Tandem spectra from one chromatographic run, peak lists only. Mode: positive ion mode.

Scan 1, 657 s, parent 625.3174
{"mz_values": [123.041, 123.076, 137.054, 179.070, 181.084, 209.074, 223.099, 237.107, 251.161, 267.119, 279.123, 292.922, 307.153, 311.140, 323.150, 325.159, 351.173, 367.207, 393.969, 477.993, 540.008, 541.003, 558.015, 622.030, 623.030, 625.324], "intensity_values": [96, 41, 71, 69, 66, 63, 43, 57, 43, 75, 45, 44, 55, 45, 78, 46, 45, 47, 76, 61, 128, 61, 97, 999, 173, 48]}

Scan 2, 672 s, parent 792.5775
{"mz_values": [184.072, 185.076, 186.078, 605.550, 606.555], "intensity_values": [999, 105, 46, 230, 92]}

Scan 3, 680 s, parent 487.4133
{"mz_values": [123.040, 123.115, 193.084, 195.100, 209.077, 211.092, 235.131, 239.123, 283.114, 485.272, 485.400, 487.413], "intensity_values": [80, 45, 54, 64, 58, 39, 46, 47, 35, 39, 90, 999]}

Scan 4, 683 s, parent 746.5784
{"mz_values": [123.039, 184.072, 185.075, 361.276, 387.291, 603.541, 604.544, 605.551, 606.552], "intensity_values": [43, 999, 54, 107, 47, 123, 56, 157, 81]}

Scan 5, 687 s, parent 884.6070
{"mz_values": [86.092, 104.104, 123.038, 181.083, 184.073, 185.074, 197.078, 205.079, 207.136, 223.086, 253.107, 254.108, 255.126, 267.112, 281.134, 283.026, 323.155, 351.181, 365.111, 379.180, 407.215, 419.309, 425.216, 483.259, 605.554, 722.550, 884.607], "intensity_values": [11, 12, 15, 13, 169, 13, 17, 15, 12, 14, 14, 12, 12, 12, 15, 27, 13, 16, 12, 10, 11, 13, 13, 12, 15, 22, 999]}

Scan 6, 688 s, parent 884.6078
{"mz_values": [86.093, 123.039, 179.067, 181.082, 184.072, 185.075, 195.098, 197.078, 209.082, 237.112, 253.106, 255.119, 283.019, 284.029, 293.137, 295.115, 347.095, 365.110, 381.189, 437.213, 455.248, 605.560, 627.527, 722.547, 884.607], "intensity_values": [15, 32, 21, 15, 300, 22, 15, 19, 18, 16, 13, 24, 32, 12, 19, 15, 15, 18, 13, 15, 12, 18, 15, 17, 999]}

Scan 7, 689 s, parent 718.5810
{"mz_values": [95.082, 97.060, 123.038, 184.072, 185.077, 209.078, 237.113, 253.105, 256.265, 264.267, 265.249, 265.273, 282.281, 283.283, 300.291, 318.300, 319.310, 361.276, 520.514, 538.520, 539.521, 556.536, 577.523], "intensity_values": [54, 46, 72, 999, 40, 61, 41, 52, 78, 108, 44, 42, 226, 65, 269, 98, 46, 43, 95, 402, 181, 64, 59]}

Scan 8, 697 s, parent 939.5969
{"mz_values": [123.038, 137.059, 181.082, 184.072, 195.098, 209.080, 223.097, 237.114, 249.110, 255.121, 309.134, 325.161, 415.159, 416.179, 471.239, 472.246, 481.233, 527.302, 528.312, 581.249, 619.264, 937.574, 939.600], "intensity_values": [60, 48, 48, 31, 31, 37, 24, 25, 32, 62, 27, 27, 27, 34, 43, 43, 25, 25, 53, 25, 30, 49, 999]}

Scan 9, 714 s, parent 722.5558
{"mz_values": [97.061, 123.037, 164.007, 181.083, 184.072, 185.075, 255.122, 266.283, 279.270, 361.274, 364.260, 585.525, 722.555], "intensity_values": [42, 60, 44, 42, 926, 77, 42, 38, 47, 139, 40, 53, 999]}

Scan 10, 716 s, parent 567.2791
{"mz_values": [95.080, 123.039, 137.055, 181.083, 192.074, 193.081, 195.099, 197.081, 209.078, 221.111, 223.093, 235.130, 237.112, 249.109, 251.089, 251.125, 253.143, 263.165, 265.103, 267.122, 279.123, 281.294, 282.280, 283.282, 295.151, 299.302, 307.156, 309.130, 309.169, 309.326, 310.312, 311.312, 321.131, 323.146, 325.164, 327.337], "intensity_values": [85, 407, 127, 179, 82, 100, 158, 99, 167, 117, 172, 114, 105, 121, 107, 105, 103, 98, 155, 137, 181, 133, 999, 168, 91, 149, 121, 85, 117, 105, 921, 217, 101, 118, 195, 130]}

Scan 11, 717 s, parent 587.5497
{"mz_values": [113.055, 121.060, 123.039, 137.055, 153.053, 163.073, 179.067, 181.083, 183.061, 193.080, 197.086, 207.101, 209.079, 210.082, 211.094, 221.116, 223.092, 235.133, 251.120, 253.103, 253.141, 255.121, 267.122, 281.137, 313.161, 323.146, 325.163, 329.156, 341.163, 345.161, 349.169, 527.455, 529.460, 530.458, 585.484, 587.550], "intensity_values": [38, 52, 121, 96, 42, 44, 47, 84, 68, 98, 47, 54, 49, 36, 75, 48, 62, 38, 45, 36, 37, 138, 61, 37, 48, 35, 52, 148, 56, 49, 50, 35, 146, 56, 232, 999]}

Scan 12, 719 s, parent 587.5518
{"mz_values": [97.061, 121.058, 123.040, 137.054, 163.070, 179.068, 179.103, 181.082, 183.062, 193.084, 195.098, 209.077, 221.115, 237.110, 239.127, 251.128, 252.132, 253.144, 255.119, 256.124, 267.127, 279.117, 295.115, 295.149, 297.134, 325.162, 327.150, 329.160, 341.160, 343.179, 351.158, 527.445, 529.475, 585.429, 585.483, 587.551], "intensity_values": [27, 29, 168, 84, 26, 42, 27, 80, 39, 43, 95, 40, 44, 29, 31, 26, 26, 28, 72, 25, 36, 33, 27, 36, 26, 26, 29, 67, 52, 35, 25, 34, 37, 57, 170, 999]}

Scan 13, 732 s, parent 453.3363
{"mz_values": [109.057, 123.039, 137.055, 153.057, 163.072, 177.091, 179.069, 179.103, 181.084, 187.036, 188.038, 193.080, 207.097, 209.078, 221.079, 221.118, 223.094, 223.128, 249.107, 249.147, 251.119, 253.110, 255.117, 267.126, 293.135, 297.131, 309.171, 323.150, 325.160, 347.227, 367.213, 379.204, 451.196, 451.228, 451.280, 453.334], "intensity_values": [52, 192, 129, 42, 78, 48, 90, 46, 43, 999, 151, 138, 80, 192, 54, 119, 137, 64, 73, 53, 79, 46, 56, 84, 59, 46, 49, 80, 60, 46, 67, 44, 46, 74, 72, 88]}

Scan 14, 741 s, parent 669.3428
{"mz_values": [121.062, 123.040, 137.056, 179.104, 181.081, 193.083, 195.097, 196.070, 197.081, 209.077, 221.114, 223.093, 235.130, 237.109, 239.126, 251.127, 253.104, 255.119, 267.121, 269.133, 291.160, 293.143, 295.147, 307.153, 309.166, 313.160, 323.151, 325.163, 337.161, 349.199, 351.176, 353.161, 367.209, 369.196, 381.205, 667.354], "intensity_values": [298, 999, 429, 305, 451, 225, 490, 426, 318, 429, 449, 262, 222, 512, 240, 245, 320, 732, 323, 212, 245, 361, 242, 303, 240, 288, 242, 295, 235, 212, 343, 257, 303, 305, 212, 230]}

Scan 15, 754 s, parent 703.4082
{"mz_values": [109.099, 123.039, 137.054, 181.083, 183.062, 184.072, 185.076, 193.083, 195.098, 197.078, 209.076, 211.094, 237.107, 255.119, 269.138, 313.277, 319.154, 329.160, 337.274, 339.290, 340.293, 341.157, 343.178, 385.180, 385.225, 605.556, 645.368, 671.386, 672.391, 673.392, 685.413, 699.595, 700.567, 701.434, 701.560, 703.412], "intensity_values": [54, 181, 157, 54, 72, 999, 52, 45, 68, 105, 80, 60, 62, 88, 69, 47, 46, 89, 149, 285, 72, 60, 82, 47, 45, 47, 49, 406, 144, 54, 74, 52, 57, 81, 64, 65]}

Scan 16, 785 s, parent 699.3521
{"mz_values": [86.092, 123.039, 124.997, 137.055, 181.082, 183.061, 184.072, 193.081, 209.078, 223.096, 237.109, 251.126, 255.122, 263.124, 267.122, 323.146, 329.161, 339.291, 341.156, 351.218, 381.196, 383.172, 383.207, 385.190, 397.185, 611.576, 697.624], "intensity_values": [50, 193, 60, 70, 46, 73, 999, 72, 72, 61, 54, 52, 102, 40, 82, 52, 45, 115, 52, 44, 44, 41, 45, 54, 43, 40, 87]}

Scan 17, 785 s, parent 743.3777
{"mz_values": [121.060, 123.038, 137.056, 179.067, 181.082, 183.062, 184.072, 193.082, 195.099, 197.079, 209.079, 221.113, 223.096, 225.072, 235.129, 237.111, 237.147, 253.105, 253.143, 255.118, 267.119, 281.134, 293.139, 295.155, 309.129, 329.159, 341.160, 365.197, 369.189, 385.185, 387.199, 397.183, 399.199, 605.556, 741.589, 741.625], "intensity_values": [147, 243, 241, 75, 178, 125, 999, 166, 161, 192, 185, 70, 155, 95, 102, 218, 84, 87, 80, 170, 148, 72, 75, 85, 91, 96, 98, 69, 92, 115, 85, 81, 168, 144, 93, 92]}

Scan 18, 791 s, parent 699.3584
{"mz_values": [123.039, 124.998, 137.055, 181.089, 184.073, 185.076, 195.098, 197.079, 207.101, 209.077, 211.093, 223.097, 237.110, 239.126, 253.099, 255.120, 267.126, 279.119, 295.157, 325.170, 327.147, 329.159, 339.144, 339.178, 339.291, 341.161, 353.160, 379.178, 381.190, 385.182, 397.178, 697.613], "intensity_values": [274, 61, 128, 91, 999, 55, 42, 50, 51, 113, 51, 53, 117, 43, 52, 85, 66, 40, 51, 61, 55, 81, 58, 47, 65, 140, 45, 46, 103, 60, 48, 86]}

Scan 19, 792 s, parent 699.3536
{"mz_values": [123.039, 124.999, 137.057, 179.102, 181.084, 184.072, 193.080, 195.097, 209.079, 223.093, 253.103, 255.121, 267.120, 313.163, 323.147, 325.162, 329.160, 339.291, 341.156, 397.188, 697.620], "intensity_values": [163, 47, 87, 46, 155, 999, 64, 44, 72, 59, 46, 65, 60, 47, 46, 48, 82, 60, 44, 42, 83]}

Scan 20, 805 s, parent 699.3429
{"mz_values": [123.037, 137.052, 179.102, 181.082, 184.073, 193.083, 195.102, 197.078, 207.100, 209.077, 211.090, 237.112, 239.123, 255.120, 265.107, 267.119, 269.138, 293.171, 305.177, 309.133, 313.159, 329.164, 335.179, 339.289, 341.158, 343.179, 365.152, 365.199, 367.163, 381.166, 383.169, 383.208, 385.184, 399.197, 697.603, 697.649], "intensity_values": [118, 105, 53, 106, 999, 59, 47, 86, 43, 84, 45, 57, 45, 58, 54, 82, 45, 46, 42, 46, 78, 63, 63, 78, 67, 70, 48, 44, 46, 48, 46, 67, 76, 46, 67, 58]}

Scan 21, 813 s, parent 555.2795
{"mz_values": [121.060, 123.038, 135.072, 137.057, 138.059, 164.077, 179.067, 179.104, 181.083, 193.081, 195.100, 197.078, 197.116, 209.080, 221.116, 223.096, 237.111, 239.126, 251.121, 253.107, 255.117, 267.123, 269.136, 279.118, 281.134, 293.137, 295.155, 307.153, 309.135, 309.166, 311.150, 313.162, 335.179, 337.162, 339.141, 553.294], "intensity_values": [196, 999, 123, 181, 108, 108, 192, 147, 447, 164, 263, 284, 107, 159, 147, 230, 348, 144, 185, 189, 208, 245, 159, 110, 134, 264, 230, 158, 210, 160, 203, 145, 163, 114, 122, 108]}

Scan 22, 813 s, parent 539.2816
{"mz_values": [123.038, 137.055, 179.067, 181.083, 193.084, 195.100, 209.078, 237.111, 251.121, 255.125, 267.121, 279.121, 279.158, 281.296, 282.280, 283.285, 284.288, 293.134, 295.113, 295.152, 299.307], "intensity_values": [164, 59, 59, 59, 74, 47, 64, 41, 50, 52, 65, 51, 41, 107, 999, 186, 44, 56, 48, 71, 145]}

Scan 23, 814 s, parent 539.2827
{"mz_values": [123.038, 165.050, 179.103, 181.081, 195.096, 221.115, 223.090, 233.110, 235.128, 237.109, 251.125, 253.104, 267.127, 279.114, 281.296, 282.279, 283.284, 293.138, 293.174, 295.153, 299.306, 309.168, 351.180], "intensity_values": [161, 49, 48, 126, 67, 48, 41, 56, 61, 48, 43, 64, 44, 41, 128, 999, 210, 47, 50, 95, 106, 43, 49]}

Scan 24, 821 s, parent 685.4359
{"mz_values": [121.059, 123.039, 125.017, 137.054, 165.051, 181.082, 183.064, 193.082, 195.098, 197.077, 209.077, 221.117, 223.098, 237.109, 251.127, 253.105, 253.148, 255.118, 255.155, 265.109, 267.119, 279.121, 293.140, 295.152, 323.150, 329.159, 337.165, 339.137, 341.158, 365.153, 367.183, 369.188, 381.191, 385.176, 683.594, 685.439], "intensity_values": [23, 74, 16, 59, 29, 30, 23, 28, 27, 17, 38, 28, 21, 31, 24, 31, 15, 34, 20, 18, 24, 21, 17, 15, 19, 32, 16, 18, 39, 16, 16, 26, 18, 25, 49, 999]}

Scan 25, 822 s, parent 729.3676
{"mz_values": [123.040, 137.055, 685.437, 686.441, 687.442], "intensity_values": [53, 41, 999, 524, 128]}

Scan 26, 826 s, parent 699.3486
{"mz_values": [123.038, 137.055, 184.072, 193.081, 195.097, 209.080, 211.090, 221.112, 223.089, 235.131, 237.110, 251.131, 253.106, 255.121, 265.138, 267.120, 269.131, 295.148, 313.157, 323.147, 325.125, 325.163, 327.140, 329.154, 337.164, 339.292, 341.156, 343.178, 351.182, 369.194, 381.190, 385.187, 697.600], "intensity_values": [127, 95, 999, 51, 65, 64, 54, 42, 57, 46, 81, 41, 76, 129, 48, 59, 48, 66, 63, 86, 50, 65, 50, 53, 81, 64, 73, 70, 70, 92, 71, 108, 55]}

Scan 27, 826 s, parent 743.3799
{"mz_values": [123.038, 137.055, 138.064, 179.067, 181.083, 183.062, 184.073, 193.084, 195.099, 197.079, 207.097, 209.079, 221.116, 223.097, 235.129, 237.111, 239.093, 251.124, 253.104, 255.122, 267.123, 295.155, 325.134, 325.171, 327.148, 329.158, 341.158, 367.209, 369.187, 381.187, 383.179, 385.187, 399.197, 425.218, 740.668, 741.601], "intensity_values": [288, 310, 90, 109, 215, 107, 999, 124, 259, 169, 93, 268, 105, 150, 83, 141, 88, 149, 95, 251, 115, 89, 95, 89, 84, 231, 83, 105, 103, 144, 102, 168, 84, 83, 86, 107]}

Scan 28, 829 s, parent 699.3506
{"mz_values": [121.059, 123.040, 137.054, 155.066, 181.082, 183.061, 184.072, 193.082, 195.065, 195.098, 207.094, 211.091, 223.092, 237.108, 253.107, 255.118, 267.125, 293.109, 311.152, 313.159, 323.141, 329.156, 335.179, 339.290, 341.154, 343.174, 369.177, 381.193, 383.210, 385.186, 393.193, 393.272, 395.173, 399.190, 441.200, 697.606], "intensity_values": [73, 182, 147, 51, 79, 82, 999, 83, 54, 73, 67, 56, 130, 92, 97, 132, 67, 55, 80, 74, 59, 73, 67, 148, 84, 61, 63, 108, 65, 130, 64, 54, 61, 54, 67, 55]}

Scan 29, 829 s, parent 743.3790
{"mz_values": [121.059, 123.040, 125.020, 137.055, 138.064, 139.076, 165.051, 179.065, 179.104, 181.082, 184.072, 185.074, 193.084, 195.099, 197.078, 207.096, 209.078, 221.115, 223.093, 237.111, 249.111, 253.099, 255.121, 267.122, 269.138, 279.116, 295.154, 313.165, 329.155, 369.184, 381.190, 383.204, 385.185, 387.195, 603.540, 741.572], "intensity_values": [229, 414, 75, 194, 97, 80, 137, 135, 92, 236, 999, 84, 275, 190, 153, 114, 238, 86, 77, 192, 86, 80, 310, 87, 98, 86, 99, 87, 109, 96, 105, 98, 162, 80, 91, 82]}

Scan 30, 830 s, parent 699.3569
{"mz_values": [123.037, 124.996, 125.020, 137.054, 165.053, 181.083, 183.060, 184.072, 185.076, 193.084, 195.098, 197.075, 209.079, 221.110, 223.097, 235.128, 237.112, 251.088, 251.123, 253.107, 255.126, 265.104, 269.136, 293.139, 295.152, 311.148, 313.162, 323.151, 325.161, 329.155, 339.292, 369.192, 381.190, 385.188, 697.611, 697.648], "intensity_values": [234, 65, 63, 171, 54, 117, 76, 999, 55, 115, 81, 100, 120, 62, 80, 71, 72, 69, 62, 82, 132, 56, 67, 65, 95, 53, 77, 83, 100, 122, 88, 59, 86, 57, 58, 67]}

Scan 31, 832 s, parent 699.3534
{"mz_values": [123.038, 137.054, 179.104, 181.081, 183.063, 184.073, 193.080, 195.098, 197.079, 209.078, 211.096, 221.116, 223.097, 235.132, 237.108, 255.121, 295.152, 309.133, 309.171, 311.148, 313.163, 321.171, 323.147, 325.160, 329.161, 337.166, 339.290, 341.164, 369.181, 383.171, 385.184, 395.173, 397.183, 399.201, 427.231, 697.621], "intensity_values": [262, 139, 58, 68, 63, 999, 70, 116, 120, 91, 58, 108, 67, 62, 79, 132, 90, 96, 57, 68, 75, 56, 99, 100, 79, 110, 78, 83, 86, 63, 70, 67, 65, 90, 83, 72]}

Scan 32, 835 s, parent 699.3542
{"mz_values": [123.039, 137.055, 179.066, 181.080, 184.072, 193.084, 195.096, 197.079, 209.076, 211.092, 221.115, 223.093, 235.132, 237.106, 239.129, 249.109, 251.120, 253.105, 255.124, 267.118, 297.132, 309.159, 311.143, 313.165, 323.150, 325.163, 329.158, 339.173, 339.293, 341.152, 351.171, 369.154, 369.187, 381.188, 397.184, 697.616], "intensity_values": [200, 147, 64, 71, 999, 89, 59, 68, 158, 69, 71, 108, 61, 90, 56, 69, 93, 67, 118, 78, 56, 71, 63, 106, 60, 75, 95, 95, 77, 76, 59, 56, 86, 115, 80, 57]}

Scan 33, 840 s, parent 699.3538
{"mz_values": [104.103, 123.038, 137.052, 164.079, 179.103, 181.080, 182.084, 183.060, 184.073, 185.076, 193.079, 195.095, 197.080, 209.079, 211.095, 237.113, 251.124, 253.102, 255.122, 267.124, 283.110, 293.137, 295.153, 325.164, 339.292, 341.158, 343.175, 351.179, 353.193, 379.171, 381.190, 385.188, 387.203, 395.208, 397.186, 697.612], "intensity_values": [47, 167, 91, 51, 49, 118, 45, 82, 999, 58, 57, 48, 93, 137, 51, 82, 78, 57, 115, 81, 54, 46, 94, 60, 133, 59, 52, 53, 45, 50, 54, 97, 46, 60, 70, 57]}

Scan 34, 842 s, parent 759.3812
{"mz_values": [123.038, 137.055, 146.981, 165.047, 179.066, 181.084, 183.060, 184.072, 193.082, 195.097, 209.075, 211.094, 223.092, 237.110, 251.124, 253.103, 255.120, 265.143, 267.120, 269.140, 281.136, 283.116, 293.136, 309.162, 323.144, 329.168, 341.156, 369.187, 385.193, 387.203, 399.202, 417.208, 443.229, 551.507, 697.475, 757.547], "intensity_values": [228, 133, 163, 61, 81, 139, 57, 999, 99, 66, 85, 94, 57, 71, 79, 85, 182, 95, 129, 58, 78, 57, 60, 73, 62, 72, 57, 76, 86, 81, 75, 75, 59, 75, 78, 68]}

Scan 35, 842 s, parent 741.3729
{"mz_values": [121.059, 123.039, 137.057, 179.067, 181.086, 184.074, 191.069, 193.085, 195.098, 196.067, 209.079, 211.092, 221.117, 223.097, 237.111, 253.108, 255.124, 283.115, 305.176, 309.135, 309.168, 311.146, 313.167, 351.177, 369.195, 381.194, 383.175, 383.203, 395.203, 423.209, 423.239, 425.221, 427.264, 437.222, 439.237, 739.666], "intensity_values": [81, 168, 62, 109, 88, 999, 57, 95, 64, 68, 107, 69, 56, 77, 93, 100, 99, 54, 58, 83, 53, 54, 77, 52, 81, 100, 68, 87, 57, 56, 51, 57, 53, 66, 57, 66]}

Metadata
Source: Homo sapiens
Acquired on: maXis
Method: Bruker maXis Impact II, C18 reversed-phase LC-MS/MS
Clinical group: cystic fibrosis
Extract: ethyl acetate and methanol
Material: sputum
Dataset: Longitudinal CF Sputum Samples
